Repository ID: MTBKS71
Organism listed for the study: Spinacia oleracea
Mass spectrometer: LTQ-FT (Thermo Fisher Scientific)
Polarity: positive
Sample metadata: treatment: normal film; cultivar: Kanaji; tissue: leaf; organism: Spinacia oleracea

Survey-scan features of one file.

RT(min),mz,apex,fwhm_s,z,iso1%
14.56,198.112,1.8e4,9,-,-
14.56,691.026,1.3e4,17,-,-
14.56,253.128,1.0e4,7,-,-
14.56,921.353,8.0e3,21,-,-
14.59,198.113,2.8e4,7,-,-
14.59,385.171,2.4e4,9,-,-
14.59,423.127,1.1e4,9,-,-
14.59,394.875,1.0e4,17,-,-
14.59,502.567,9.4e3,7,-,-
14.59,1298.804,7.2e3,7,-,-
14.62,552.812,7.4e3,19,-,-
14.62,614.230,7.2e3,15,-,-
14.69,1119.728,1.4e4,123,-,-
14.69,789.708,8.5e3,11,-,-
14.69,502.546,6.9e3,8,-,-
14.69,460.670,6.8e3,11,-,-
14.72,1123.681,7.5e3,87,-,-
14.75,614.241,1.6e4,18,-,-
14.75,460.684,9.2e3,26,-,-
14.75,502.562,9.1e3,11,-,-
14.75,425.244,8.3e3,20,-,-
14.75,368.549,6.8e3,25,-,-
14.78,921.347,7.6e3,24,-,-
14.81,552.831,1.3e4,38,-,-
14.87,691.022,2.5e4,8,-,-
14.87,614.248,2.4e4,12,-,-
14.87,552.822,2.2e4,10,-,-
14.87,239.773,1.9e4,7,-,-
14.87,394.877,1.8e4,12,-,-
14.87,789.738,1.7e4,8,-,-
14.87,425.250,1.6e4,15,-,-
14.87,323.636,1.6e4,8,-,-
14.87,1381.999,1.5e4,16,-,-
14.87,460.688,1.3e4,7,-,-
14.87,360.153,1.1e4,12,-,-
14.87,614.220,1.1e4,9,-,-
14.87,502.575,1.0e4,33,-,-
14.87,368.559,7.8e3,29,-,-
14.87,345.518,7.1e3,11,-,-
14.90,614.288,2.4e4,12,-,-
14.90,552.860,2.2e4,21,-,-
14.90,414.285,1.6e4,10,-,-
14.90,422.159,1.2e4,10,-,-
14.93,394.896,2.1e4,13,-,-
14.93,691.037,1.9e4,35,-,-
14.93,614.256,1.8e4,27,-,-
14.93,460.706,1.7e4,10,-,-
14.93,1266.776,1.7e4,10,1,93
14.93,324.138,1.6e4,6,-,-
14.93,425.273,1.5e4,10,-,-
14.93,921.395,1.2e4,12,-,-
14.93,425.254,1.1e4,13,-,-
14.93,368.570,1.1e4,15,-,-
14.93,394.883,1.0e4,29,-,-
14.93,249.116,1.0e4,6,-,-
14.93,625.275,1.0e4,14,1,32
14.93,368.555,9.5e3,15,-,-
14.93,425.262,7.9e3,15,-,-
14.93,308.001,7.0e3,21,-,-
14.95,691.057,2.6e4,12,-,-
14.95,614.277,2.4e4,12,-,-
14.95,552.844,2.1e4,12,-,-
14.95,789.776,2.0e4,12,-,-
14.95,614.266,2.0e4,20,-,-
14.95,547.251,1.8e4,8,-,-
14.95,502.587,1.7e4,10,-,-
14.95,394.891,1.6e4,10,-,-
14.95,425.268,1.4e4,12,-,-
14.95,460.713,1.4e4,12,-,-
14.95,425.258,9.8e3,23,-,-
14.95,345.533,8.6e3,7,-,-
15.04,350.117,1.7e4,98,-,-
15.04,812.419,8.5e3,103,-,-
15.13,651.453,2.8e4,8,-,-
15.13,651.654,1.8e4,10,-,-
15.13,651.053,1.7e4,10,1,35
15.13,651.853,1.7e4,10,-,-
15.16,384.115,2.5e4,10,-,-
15.16,236.184,1.2e4,21,-,-
15.16,308.001,8.8e3,19,-,-
15.19,717.955,2.6e4,8,-,-
15.23,491.199,6.9e3,8,-,-
15.26,355.150,1.2e4,8,-,-
15.29,540.948,2.1e4,114,-,-
15.32,789.743,1.0e4,29,-,-
15.36,614.247,1.2e4,14,-,-
15.36,552.823,1.1e4,12,-,-
15.36,267.098,8.5e3,14,-,-
15.36,394.875,8.0e3,12,-,-
15.36,425.254,7.6e3,19,-,-
15.36,921.361,7.4e3,23,-,-
15.42,456.163,1.6e4,8,-,-
15.42,309.998,7.9e3,43,-,-
15.45,636.845,2.4e4,8,-,-
15.45,637.447,1.7e4,12,-,-
15.45,637.646,1.7e4,8,-,-
15.45,691.015,1.0e4,17,-,-
15.45,614.237,9.6e3,8,-,-
15.45,552.815,8.2e3,16,-,-
15.45,789.724,7.5e3,12,-,-
15.45,308.001,7.3e3,21,-,-
15.48,614.260,1.3e4,17,-,-
15.48,448.230,1.1e4,8,-,-
15.48,541.282,1.1e4,27,-,-
15.48,394.885,9.2e3,23,-,-
15.48,921.383,6.9e3,16,-,-
15.52,691.042,1.3e4,17,-,-
15.52,236.184,1.2e4,19,-,-
15.52,516.231,9.9e3,15,-,-
15.58,303.794,9.5e3,12,3,67
15.58,614.242,7.7e3,10,-,-
15.62,313.138,2.0e4,8,3,44
15.65,711.199,1.8e4,10,1,38
15.65,746.237,1.6e4,10,1,34
15.65,614.269,1.2e4,17,-,-
15.65,691.051,1.2e4,11,-,-
15.65,789.769,1.0e4,11,-,-
15.65,921.391,7.3e3,21,-,-
15.68,448.189,1.9e4,8,-,-
15.68,612.230,1.5e4,8,-,-
15.68,552.841,1.0e4,35,-,-
15.68,502.585,7.4e3,38,-,-
15.68,266.233,7.3e3,19,-,-
15.71,691.074,1.5e4,11,-,-
15.71,789.799,1.1e4,17,-,-
15.74,460.720,8.4e3,9,-,-
15.77,408.689,2.5e4,6,2,35
15.77,691.066,1.4e4,13,-,-
15.77,614.283,1.3e4,17,-,-
15.77,286.471,1.2e4,6,-,-
15.77,789.788,1.1e4,11,-,-
15.77,394.901,1.0e4,9,-,-
15.77,502.597,9.0e3,17,-,-
15.77,921.417,7.6e3,13,-,-
15.77,368.578,7.0e3,9,-,-
15.77,308.001,6.9e3,27,-,-
15.80,552.856,1.1e4,15,-,-
15.80,551.854,8.1e3,54,-,-
15.80,485.214,8.0e3,11,-,-
15.84,282.139,7.9e3,8,-,-
15.87,768.308,2.2e4,11,2,85
15.87,425.273,6.8e3,11,-,-
15.93,612.230,1.3e4,8,-,-
15.93,1382.040,7.2e3,21,-,-
15.97,691.037,1.3e4,29,-,-
15.97,614.255,1.3e4,34,-,-
15.97,552.833,1.0e4,13,-,-
15.97,434.724,8.9e3,10,-,-
15.97,394.883,8.4e3,10,-,-
15.97,425.261,7.4e3,25,-,-
15.97,460.694,7.1e3,46,-,-
15.97,502.577,7.0e3,23,-,-
16.00,789.752,1.0e4,27,-,-
16.06,308.001,8.4e3,23,-,-
16.06,425.273,6.8e3,9,-,-
16.13,281.160,1.5e4,8,-,-
16.13,499.066,6.9e3,8,-,-
16.19,541.283,9.3e3,6,-,-
16.19,731.799,7.8e3,11,-,-
16.22,614.242,1.3e4,17,-,-
16.22,552.821,1.2e4,25,-,-
16.22,394.876,8.6e3,8,-,-
16.22,541.485,8.5e3,9,-,-
16.22,460.688,7.5e3,25,-,-
16.22,1382.012,7.5e3,6,-,-
16.22,425.251,7.1e3,8,-,-
16.25,339.129,9.0e3,10,-,-
16.28,518.676,7.0e3,8,-,-
16.32,691.003,1.2e4,8,-,-
16.32,552.805,1.1e4,15,-,-
16.32,502.555,7.0e3,17,-,-
16.35,536.198,7.7e3,8,-,-
16.35,309.998,7.6e3,33,-,-
16.35,614.231,7.1e3,15,-,-
16.41,717.754,2.8e4,8,-,-
16.41,717.504,2.3e4,8,2,73
16.41,717.253,1.2e4,8,-,-
16.41,691.018,1.2e4,19,-,-
16.41,541.282,8.3e3,35,-,-
16.41,502.566,8.0e3,38,-,-
16.44,469.354,7.3e3,169,-,-
16.47,1124.685,7.6e3,98,-,-
16.54,262.618,1.3e4,8,-,-
16.57,394.890,1.1e4,33,-,-
16.60,691.061,1.4e4,7,-,-
16.60,552.853,1.1e4,6,-,-
16.60,342.176,1.1e4,7,-,-
16.60,325.150,1.0e4,9,-,-
16.60,249.206,7.6e3,27,-,-
16.63,236.184,1.5e4,11,-,-
16.63,951.263,1.5e4,7,-,-
16.63,502.582,7.4e3,17,-,-
16.63,813.852,6.8e3,11,-,-
16.67,594.242,1.7e4,7,-,-
16.69,339.129,1.2e4,7,-,-
16.69,551.353,1.2e4,136,-,-
16.69,425.269,9.3e3,22,-,-
16.69,394.895,8.3e3,33,-,-
16.69,308.001,7.4e3,13,1,27
16.69,356.156,7.2e3,7,-,-
16.72,346.495,2.0e4,5,-,-
16.76,298.097,1.9e4,7,-,-
16.78,786.166,1.3e4,9,-,-
16.78,309.998,7.5e3,35,-,-
16.81,460.092,1.5e4,9,-,-
16.81,691.018,1.3e4,9,-,-
16.81,699.493,1.1e4,7,2,106
16.81,518.738,9.1e3,11,-,-
16.81,789.728,8.7e3,5,-,-
16.81,966.422,8.5e3,11,-,-
16.81,966.825,7.2e3,7,-,-
16.81,690.733,7.1e3,15,-,-
16.84,805.354,2.8e4,15,3,98
16.84,805.188,2.1e4,13,3,131
16.84,699.744,1.5e4,7,2,78
16.84,805.020,8.1e3,13,-,-
16.84,502.580,7.9e3,9,-,-
16.84,266.233,6.9e3,56,-,-
16.87,386.203,2.5e4,7,-,-
16.87,413.142,2.4e4,7,-,-
16.87,369.176,1.6e4,7,-,-
16.87,308.001,7.2e3,20,-,-
16.87,966.625,6.9e3,15,-,-
16.90,614.260,1.5e4,18,-,-
16.90,502.583,1.1e4,13,-,-
16.90,1105.643,8.8e3,11,-,-
16.90,921.392,8.7e3,33,-,-
16.90,994.499,7.2e3,9,-,-
16.94,377.042,2.4e4,311,-,-
16.94,691.041,1.5e4,20,-,-
16.94,552.836,1.3e4,18,-,-
16.94,502.576,9.8e3,6,-,-
16.94,541.282,9.8e3,28,-,-
16.94,394.884,9.5e3,18,-,-
16.94,460.695,8.8e3,11,-,-
16.94,802.522,7.3e3,24,3,185
16.94,307.169,6.9e3,9,-,-
16.97,350.117,1.8e4,88,-,-
16.97,288.135,1.4e4,8,-,-
16.97,789.767,1.2e4,33,-,-
17.00,802.689,1.7e4,13,3,103
17.09,611.288,1.4e4,283,-,-
17.09,1123.682,1.1e4,100,-,-
17.16,339.129,2.3e4,8,-,-
17.16,356.155,1.5e4,8,-,-
17.16,266.233,7.0e3,13,-,-
17.19,819.220,1.4e4,11,-,-
17.19,502.597,8.5e3,19,-,-
17.19,425.275,7.6e3,19,-,-
17.22,394.890,1.0e4,26,-,-
17.25,691.058,2.1e4,17,-,-
17.25,789.776,1.8e4,17,-,-
17.25,552.851,1.7e4,27,-,-
17.25,656.544,1.6e4,10,-,-
17.25,657.344,1.4e4,9,-,-
17.25,502.592,1.3e4,25,-,-
17.25,425.271,1.3e4,9,-,-
17.25,394.897,1.3e4,18,-,-
17.25,921.402,1.2e4,17,-,-
17.25,460.706,1.1e4,26,-,-
17.25,368.570,1.1e4,16,-,-
17.25,308.001,9.1e3,16,-,-
17.25,394.903,7.4e3,22,-,-
17.28,691.038,2.6e4,20,-,-
17.28,547.288,2.5e4,7,3,127
17.28,657.146,2.4e4,9,-,-
17.28,614.259,2.4e4,43,-,-
17.28,299.128,2.1e4,7,-,-
17.28,308.472,2.0e4,7,-,-
17.28,789.756,1.9e4,5,-,-
17.28,921.374,1.5e4,9,-,-
17.28,552.820,1.2e4,24,-,-
17.28,789.732,1.2e4,7,-,-
17.28,215.840,8.9e3,10,-,-
17.28,381.036,7.5e3,122,-,-
17.28,269.801,7.4e3,54,-,-
17.28,269.803,7.1e3,49,-,-
17.30,425.255,1.3e4,20,-,-
17.30,411.671,1.2e4,5,-,-
17.30,552.860,1.1e4,12,-,-
17.30,789.788,9.2e3,15,-,-
17.30,502.601,7.1e3,23,-,-
17.33,394.876,1.6e4,8,-,-
17.33,502.573,1.5e4,18,-,-
17.33,460.690,1.5e4,13,-,-
17.33,368.555,1.2e4,18,-,-
17.33,249.206,7.1e3,19,-,-
17.36,614.272,2.8e4,25,-,-
17.36,205.095,1.9e4,7,-,-
17.36,394.886,1.8e4,20,-,-
17.36,502.586,1.7e4,15,-,-
17.36,460.698,1.5e4,18,-,-
17.36,188.071,1.3e4,7,-,-
17.36,368.564,1.2e4,15,-,-
17.36,345.526,8.8e3,18,-,-
17.36,325.203,7.0e3,12,-,-
17.39,1305.788,2.2e4,8,1,77
17.39,811.278,1.9e4,5,-,-
17.39,425.261,1.7e4,20,-,-
17.39,102.548,1.3e4,7,-,-
17.39,708.650,1.3e4,7,3,118
17.39,813.371,1.0e4,8,-,-
17.39,605.283,9.6e3,8,-,-
17.39,912.460,8.8e3,7,2,55
17.39,309.998,8.0e3,43,-,-
17.41,552.835,1.9e4,22,-,-
17.41,614.239,1.1e4,10,-,-
17.41,368.560,9.3e3,24,-,-
17.41,691.016,9.2e3,10,-,-
17.41,502.565,6.8e3,14,-,-
17.44,394.881,1.4e4,26,-,-
17.44,1105.629,1.1e4,10,-,-
17.44,818.413,8.3e3,78,-,-
17.47,502.580,1.3e4,30,-,-
17.47,405.207,6.8e3,235,-,-
17.50,389.108,2.1e4,7,-,-
17.50,791.394,1.8e4,9,1,65
17.50,406.135,1.1e4,9,-,-
17.50,445.214,9.2e3,15,-,-
17.50,633.700,9.0e3,9,-,-
17.50,573.266,8.6e3,11,-,-
17.50,359.736,6.9e3,37,-,-
17.53,269.804,7.0e3,30,-,-
17.56,550.178,1.5e4,7,-,-
17.56,503.215,1.4e4,9,-,-
17.56,474.125,9.1e3,7,-,-
17.59,369.166,1.2e4,7,-,-
17.62,455.177,8.0e3,8,-,-
17.62,656.351,7.6e3,13,-,-
17.65,386.203,1.0e4,9,-,-
17.71,614.249,1.3e4,11,-,-
17.71,1095.678,1.1e4,8,-,-
17.71,1095.877,9.7e3,9,-,-
17.71,1095.076,7.3e3,8,-,-
17.74,774.244,2.7e4,8,-,-
17.74,473.202,2.2e4,8,1,27
17.74,541.282,1.0e4,15,-,-
17.74,309.998,9.7e3,15,-,-
17.74,508.240,8.8e3,8,-,-
17.74,308.001,8.7e3,31,-,-
17.74,551.854,8.1e3,37,-,-
17.74,1095.279,7.0e3,11,-,-
17.78,550.178,2.1e4,8,-,-
17.78,552.840,1.3e4,13,-,-
17.78,533.151,9.9e3,8,-,-
17.78,249.206,7.7e3,24,-,-
17.81,791.545,1.7e4,7,2,48
17.84,1105.659,8.8e3,28,-,-
17.84,381.036,7.7e3,31,-,-
17.87,786.250,2.1e4,9,-,-
17.87,1106.278,1.3e4,7,-,-
17.87,1135.324,1.1e4,11,-,-
17.87,1106.880,8.5e3,9,-,-
17.87,623.664,7.7e3,7,-,-
17.90,812.422,1.3e4,17,-,-
17.90,1106.481,1.1e4,7,-,-
17.99,377.042,2.2e4,41,-,-
17.99,288.134,1.9e4,9,-,-
17.99,691.037,1.7e4,23,-,-
17.99,579.959,1.6e4,9,-,-
17.99,789.751,1.2e4,23,-,-
17.99,308.001,8.3e3,26,-,-
18.02,645.251,2.3e4,8,-,-
18.02,695.950,2.1e4,9,-,-
18.02,580.126,1.8e4,9,-,-
18.02,696.150,1.3e4,11,-,-
18.02,695.549,1.0e4,9,-,-
18.02,696.350,8.3e3,8,-,-
18.06,691.059,1.7e4,11,-,-
18.06,552.851,1.4e4,24,-,-
18.06,789.778,1.3e4,24,-,-
18.06,460.712,9.9e3,26,-,-
18.09,945.353,9.6e3,8,3,124
18.12,614.279,1.7e4,19,-,-
18.12,674.142,1.2e4,8,-,-
18.12,1053.717,1.1e4,15,3,121
18.12,541.282,8.3e3,34,-,-
18.15,611.289,1.6e4,185,1,19
18.15,236.184,1.5e4,17,-,-
18.15,1112.283,1.3e4,11,-,-
18.15,1111.683,7.3e3,9,-,-
18.18,457.113,1.4e4,9,-,-
18.24,963.365,2.4e4,6,3,134
18.28,1124.685,7.6e3,63,-,-
18.31,686.040,1.4e4,7,-,-
18.31,818.273,1.2e4,15,-,-
18.31,502.588,1.1e4,10,-,-
18.31,801.246,9.9e3,13,-,-
18.31,591.172,7.9e3,11,-,-
18.33,614.271,1.9e4,16,-,-
18.33,425.268,1.3e4,19,-,-
18.33,588.320,1.0e4,12,-,-
18.33,588.034,8.2e3,11,-,-
18.33,341.159,7.9e3,10,-,-
18.36,614.284,2.8e4,8,-,-
18.36,165.743,2.8e4,8,-,-
18.36,394.903,2.0e4,10,-,-
18.36,502.604,1.9e4,10,-,-
18.36,425.280,1.8e4,10,-,-
18.36,1117.492,1.6e4,8,-,-
